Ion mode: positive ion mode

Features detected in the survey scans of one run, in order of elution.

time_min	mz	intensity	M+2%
3.72	537.676	4.0e3	-
3.72	797.489	2.8e3	-
3.72	759.574	2.4e3	-
3.73	552.351	4.8e3	-
3.73	239.966	9.3e3	-
3.75	567.028	4.8e3	-
3.75	219.896	3.2e3	-
3.75	841.522	2.9e3	-
3.75	568.678	2.5e3	-
3.75	144.982	2.4e3	-
3.76	863.528	2.4e3	-
3.76	264.121	5.6e3	-
3.76	581.704	4.6e3	-
3.76	890.839	2.4e3	-
3.76	583.353	2.3e3	-
3.76	705.592	2.3e3	-
3.77	892.992	3.5e3	-
3.77	853.459	5.5e3	-
3.77	853.258	4.8e3	-
3.77	765.573	3.3e3	-
3.77	853.858	3.3e3	-
3.77	893.246	3.3e3	-
3.77	946.495	3.0e3	-
3.77	933.750	2.9e3	-
3.77	861.048	2.9e3	-
3.77	918.289	2.5e3	-
3.77	853.056	2.4e3	-
3.77	861.248	2.3e3	-
3.78	761.581	1.4e4	-
3.78	914.692	1.2e4	-
3.78	913.691	1.1e4	-
3.78	921.681	7.4e3	-
3.78	921.884	6.5e3	-
3.78	768.070	6.2e3	-
3.78	921.475	5.0e3	-
3.78	768.573	4.9e3	-
3.78	596.376	4.8e3	-
3.78	653.212	3.5e3	-
3.78	918.488	3.2e3	-
3.78	946.895	3.1e3	-
3.78	946.705	3.1e3	-
3.78	918.690	3.1e3	-
3.78	747.411	2.6e3	-
3.78	921.275	2.5e3	-
3.78	658.639	2.4e3	-
3.78	788.920	2.3e3	-
3.78	946.299	2.3e3	-
3.78	658.782	2.3e3	-
3.78	768.236	7.0e3	-
3.78	922.083	4.3e3	-
3.78	922.282	3.0e3	-
3.78	274.968	2.6e3	-
3.78	653.355	2.4e3	-
3.78	747.613	2.3e3	-
3.79	385.146	1.4e4	-
3.79	282.903	3.6e3	-
3.79	399.767	2.7e3	-
3.79	611.055	4.3e3	-
3.79	762.750	3.0e3	-
3.79	780.559	2.8e3	-
3.79	765.407	2.6e3	-
3.80	625.730	4.8e3	-
3.80	759.575	2.6e3	-
3.80	930.072	2.4e3	-
3.81	176.971	2.3e3	-
3.82	787.595	2.6e3	-
3.82	720.449	1.8e4	-
3.82	640.404	4.0e3	-
3.83	742.434	1.7e4	-
3.83	676.797	6.7e3	-
3.83	844.450	4.7e3	-
3.83	657.825	4.6e3	-
3.83	844.246	4.3e3	-
3.83	282.907	3.5e3	-
3.83	844.656	3.4e3	-
3.83	204.174	3.4e3	-
3.83	562.357	3.1e3	-
3.83	758.568	6.9e3	-
3.83	844.049	4.2e3	-
3.83	315.178	3.8e3	-
3.83	219.899	3.1e3	-
3.83	655.081	3.1e3	-
3.84	399.770	3.6e3	-
3.85	361.201	3.7e3	-
3.85	274.965	2.4e3	-
3.86	684.430	2.6e3	-
3.86	866.667	2.4e3	-
3.86	389.246	2.4e3	-
3.86	759.564	3.2e3	-
3.86	866.865	3.2e3	-
3.86	574.358	3.1e3	-
3.86	950.486	2.9e3	-
3.87	716.456	2.0e4	-
3.87	734.744	1.9e4	-
3.87	558.363	1.7e4	-
3.87	522.342	7.0e3	-
3.87	772.422	5.1e3	-
3.87	540.350	5.1e3	-
3.87	698.446	4.0e3	-
3.87	699.443	3.8e3	-
3.89	784.581	4.7e3	-
3.89	167.548	2.6e3	-
3.90	780.545	2.8e3	-
3.90	724.388	2.6e3	-
3.91	903.818	3.2e3	-
3.92	808.581	3.7e3	-
3.92	985.788	2.3e3	-
3.93	678.175	2.9e3	-
3.93	806.561	2.6e3	-
3.93	760.350	8.3e3	-
3.93	803.480	2.8e3	-
3.94	760.583	1.5e4	-
3.94	782.565	7.8e3	-
3.94	748.447	4.6e3	-
3.94	780.553	2.7e3	-
3.94	774.910	4.8e3	-
3.94	775.052	3.5e3	-
3.95	942.570	6.4e3	-
3.95	787.599	4.3e3	-
3.96	883.657	4.4e3	-
3.96	723.389	4.0e3	-
3.96	785.366	5.5e3	-
3.96	238.178	2.5e3	-
3.97	841.282	7.0e3	-
3.97	257.979	4.0e3	-
3.97	797.109	7.1e3	-
3.97	946.189	3.8e3	-
3.97	282.903	3.0e3	-
3.98	757.301	6.2e3	-
3.98	784.579	4.7e3	-
3.98	781.802	2.5e3	-
3.98	786.599	7.6e3	-
3.98	797.268	5.1e3	-
3.98	744.034	4.0e3	-
3.98	757.559	3.0e3	-
3.99	883.466	6.8e3	-
3.99	774.701	2.8e3	-
4.00	658.787	3.0e3	-
4.01	724.423	5.3e3	-
4.01	558.366	3.7e3	-
4.01	188.919	9.7e3	-
4.02	883.534	4.5e3	-
4.02	756.547	3.4e3	-
4.03	835.970	3.5e3	-
4.03	788.622	2.9e3	-
4.04	732.452	4.8e3	-
4.04	890.767	4.6e3	-
4.04	722.201	3.5e3	-
4.05	414.336	2.0e4	-
4.05	257.979	4.4e3	-
4.05	834.518	2.7e3	-
4.06	808.582	3.5e3	-
4.06	774.920	2.5e3	-
4.07	788.609	3.1e3	-
4.07	282.907	2.9e3	-
4.09	984.154	2.6e3	-
4.09	794.376	3.2e3	-
4.10	781.564	5.3e3	-
4.10	890.760	3.4e3	-
4.10	890.589	2.9e3	-
4.10	812.646	2.7e3	-
4.11	946.371	4.1e3	-
4.11	783.563	3.3e3	-
4.12	810.596	2.6e3	-
4.13	296.118	4.0e3	-
4.13	992.056	2.7e3	-
4.13	988.705	8.6e3	-
4.14	299.111	6.5e3	-
4.14	757.302	2.8e3	-
4.14	718.467	3.4e3	-
4.14	761.597	2.7e3	-
4.15	988.825	7.9e3	-
4.15	988.937	4.6e3	-
4.15	933.888	4.5e3	-
4.15	932.831	3.0e3	-
4.15	933.669	4.0e3	-
4.15	991.114	3.5e3	-
4.15	788.617	3.3e3	-
4.15	282.907	2.6e3	-
4.15	738.166	2.5e3	-
4.16	991.235	3.1e3	-
4.16	987.708	2.9e3	-
4.17	522.341	1.7e4	-
4.17	375.234	2.6e3	-
4.17	754.412	1.0e4	-
4.19	783.571	2.3e3	-
4.19	213.146	3.2e3	-
4.20	449.198	1.8e4	32
4.20	988.534	2.7e3	-
4.20	487.154	2.4e3	-
4.22	261.110	5.6e3	-
4.22	266.174	4.7e3	-
4.22	226.182	3.6e3	-
4.23	357.136	3.7e3	-
4.23	282.903	3.1e3	-
4.24	231.910	4.7e3	-
4.25	307.181	6.6e3	-
4.26	314.135	5.2e3	-
4.26	761.582	2.8e3	-
4.26	147.038	2.6e3	-
